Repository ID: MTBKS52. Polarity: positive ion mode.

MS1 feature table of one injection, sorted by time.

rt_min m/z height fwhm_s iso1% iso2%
17.51 726.692 2.4e1 3 - -
17.51 533.379 1.2e1 2 - -
17.51 147.937 1.2e1 7 - -
17.52 593.584 5.0e1 6 - -
17.52 750.526 4.2e1 5 - -
17.52 565.560 3.8e1 5 - -
17.52 520.490 3.0e1 7 - -
17.52 659.635 2.4e1 11 - -
17.52 709.519 2.3e1 8 - -
17.52 625.529 2.1e1 5 - -
17.52 506.483 1.6e1 5 - -
17.52 250.187 1.4e1 4 - -
17.52 304.979 1.3e1 6 - -
17.53 688.675 4.8e1 10 - -
17.53 548.526 4.5e1 17 - -
17.53 539.533 4.1e1 12 - -
17.53 615.557 3.6e1 3 - -
17.53 573.516 3.3e1 8 - -
17.53 385.293 3.0e1 7 - -
17.53 670.624 2.9e1 5 - -
17.53 714.691 2.3e1 4 - -
17.53 626.559 2.3e1 4 - -
17.53 541.447 1.8e1 8 - -
17.53 136.026 1.2e1 8 - -
17.54 522.502 3.6e1 6 - -
17.54 581.595 3.2e1 4 - -
17.54 443.331 2.9e1 11 - -
17.54 561.528 2.8e1 4 - -
17.54 498.514 2.3e1 4 - -
17.54 545.487 2.3e1 6 - -
17.55 607.607 4.3e1 5 - -
17.55 595.590 3.8e1 5 - -
17.55 510.507 3.5e1 9 - -
17.55 619.600 3.5e1 4 - -
17.55 546.500 3.1e1 18 - -
17.55 520.497 3.1e1 4 - -
17.55 663.482 3.0e1 5 - -
17.55 512.525 2.6e1 7 - -
17.55 399.309 2.3e1 7 - -
17.55 724.677 2.2e1 4 - -
17.55 570.503 2.1e1 3 - -
17.55 102.092 2.1e1 6 - -
17.55 584.497 2.0e1 3 - -
17.55 500.529 1.5e1 3 - -
17.55 486.498 1.0e1 5 - -
17.56 684.660 2.3e1 5 - -
17.56 527.549 2.2e1 12 - -
17.56 482.467 2.1e1 5 - -
17.56 124.094 1.1e1 5 - -
17.57 540.558 4.9e1 19 - -
17.57 102.131 3.5e1 38 - -
17.57 614.567 3.5e1 3 - -
17.57 612.548 2.8e1 2 - -
17.57 558.500 2.4e1 6 - -
17.57 712.683 2.3e1 4 - -
17.57 504.457 1.6e1 3 - -
17.57 695.498 1.1e1 4 - -
17.58 652.662 4.3e1 5 - -
17.58 112.089 2.3e1 8 - -
17.58 584.620 1.9e1 4 - -
17.58 733.566 1.8e1 5 - -
17.58 686.464 1.6e1 4 - -
17.59 603.571 4.3e1 8 - -
17.59 656.595 3.4e1 4 - -
17.59 617.589 2.8e1 3 - -
17.59 190.993 2.3e1 5 - -
17.60 534.493 4.1e1 5 - -
17.60 313.241 3.1e1 10 - -
17.60 781.204 2.1e1 4 - -
17.60 515.438 1.7e1 4 - -
17.61 607.596 4.3e1 7 - -
17.61 357.266 4.2e1 12 - -
17.61 689.684 2.8e1 6 - -
17.61 371.283 2.6e1 12 - -
17.61 341.269 1.9e1 8 - -
17.61 147.988 1.6e1 6 - -
17.61 715.703 1.1e1 4 - -
17.61 519.475 2.3e1 5 - -
17.61 487.366 2.1e1 3 - -
17.61 693.705 1.8e1 4 - -
17.61 401.941 1.7e1 6 - -
17.61 358.261 1.5e1 5 - -
17.61 537.926 1.3e1 6 - -
17.61 402.286 1.3e1 4 - -
17.62 602.564 4.3e1 5 - -
17.62 430.922 3.6e1 5 - -
17.62 611.621 3.6e1 3 - -
17.62 609.621 3.4e1 4 - -
17.62 570.591 2.6e1 3 - -
17.62 629.576 2.4e1 6 - -
17.62 570.475 2.1e1 4 - -
17.62 721.751 1.7e1 4 - -
17.63 362.933 2.5e1 7 - -
17.63 528.539 2.2e1 6 - -
17.64 522.506 3.8e1 4 - -
17.64 704.710 3.1e1 6 - -
17.64 696.660 2.7e1 7 - -
17.64 521.495 2.3e1 4 - -
17.64 786.812 1.1e1 3 - -
17.65 615.561 4.6e1 10 - -
17.65 638.659 4.2e1 6 - -
17.65 601.546 3.4e1 10 - -
17.65 573.514 3.2e1 7 - -
17.65 667.684 2.3e1 4 - -
17.65 691.524 2.3e1 3 - -
17.65 566.899 1.8e1 6 - -
17.65 733.585 1.7e1 4 - -
17.66 692.702 4.3e1 6 - -
17.66 635.631 4.3e1 14 - -
17.66 534.509 3.4e1 5 - -
17.66 129.992 3.0e1 12 - -
17.66 670.631 2.9e1 3 - -
17.66 429.334 2.7e1 4 - -
17.66 746.744 1.7e1 5 - -
17.66 575.411 1.1e1 3 - -
17.66 569.590 3.2e1 4 - -
17.66 532.476 3.1e1 5 - -
17.66 680.702 2.9e1 5 - -
17.66 498.504 2.7e1 9 - -
17.66 542.558 2.5e1 6 - -
17.66 124.092 1.2e1 3 - -
17.67 621.611 4.9e1 4 - -
17.67 712.653 2.9e1 3 - -
17.67 716.697 2.9e1 7 - -
17.67 663.463 2.5e1 4 - -
17.67 570.598 2.1e1 8 - -
17.67 380.341 1.6e1 6 - -
17.67 607.468 1.5e1 5 - -
17.68 603.559 4.7e1 3 - -
17.68 524.525 4.4e1 9 53 -
17.68 597.618 3.1e1 11 - -
17.68 366.324 2.5e1 3 - -
17.68 655.592 2.4e1 4 - -
17.68 732.734 2.2e1 5 - -
17.68 514.532 2.1e1 4 - -
17.68 695.514 1.7e1 5 - -
17.68 504.463 1.4e1 6 - -
17.69 565.543 4.7e1 5 - -
17.69 548.515 3.9e1 7 - -
17.69 567.574 3.7e1 9 - -
17.69 705.538 3.1e1 8 - -
17.69 722.643 1.3e1 4 - -
17.70 589.550 4.9e1 9 - -
17.70 526.545 3.6e1 6 - -
17.70 520.490 2.9e1 6 - -
17.70 708.523 2.6e1 4 - -
17.70 484.492 2.4e1 5 - -
17.70 517.445 2.3e1 3 - -
17.70 744.724 2.1e1 5 - -
17.70 479.439 1.5e1 7 - -
17.71 536.521 4.9e1 14 - -
17.71 628.578 4.7e1 6 - -
17.71 619.591 4.4e1 4 - -
17.71 560.516 3.6e1 6 - -
17.71 641.583 3.4e1 4 - -
17.71 508.493 3.2e1 5 - -
17.71 506.471 2.3e1 15 - -
17.71 726.691 2.2e1 6 - -
17.71 480.451 1.7e1 4 - -
17.71 478.434 1.4e1 5 - -
17.71 470.486 1.4e1 4 - -
17.72 658.622 4.2e1 4 - -
17.72 642.600 4.1e1 6 - -
17.72 535.506 3.1e1 4 - -
17.72 505.446 2.3e1 11 - -
17.72 551.537 4.2e1 6 - -
17.72 534.501 3.7e1 5 - -
17.72 617.576 3.4e1 9 - -
17.72 668.616 2.8e1 4 - -
17.72 385.308 2.2e1 4 - -
17.72 261.129 1.6e1 3 - -
17.72 250.180 1.1e1 4 - -
17.73 587.529 4.8e1 13 - -
17.73 585.524 3.6e1 4 - -
17.73 531.472 2.1e1 6 - -
17.73 681.722 2.1e1 4 - -
17.73 493.449 2.0e1 4 - -
17.73 281.948 1.1e1 4 - -
17.74 664.683 4.8e1 7 - -
17.74 512.527 3.5e1 3 - -
17.74 429.325 3.0e1 7 - -
17.74 643.584 2.8e1 8 - -
17.74 129.995 2.6e1 3 - -
17.74 511.502 2.1e1 11 - -
17.74 135.006 1.2e1 5 - -
17.74 124.091 9.9e0 4 - -
17.75 524.518 4.7e1 4 - -
17.75 553.552 4.7e1 12 - -
17.75 686.665 4.4e1 5 - -
17.75 609.614 4.4e1 8 - -
17.75 563.532 4.3e1 15 - -
17.75 571.496 3.5e1 6 - -
17.75 265.972 3.3e1 4 - -
17.75 520.486 2.8e1 5 - -
17.75 508.483 2.7e1 5 - -
17.75 533.480 2.7e1 7 - -
17.75 625.652 2.7e1 6 - -
17.75 443.339 2.4e1 8 - -
17.75 492.460 1.8e1 11 - -
17.76 579.574 4.6e1 10 - -
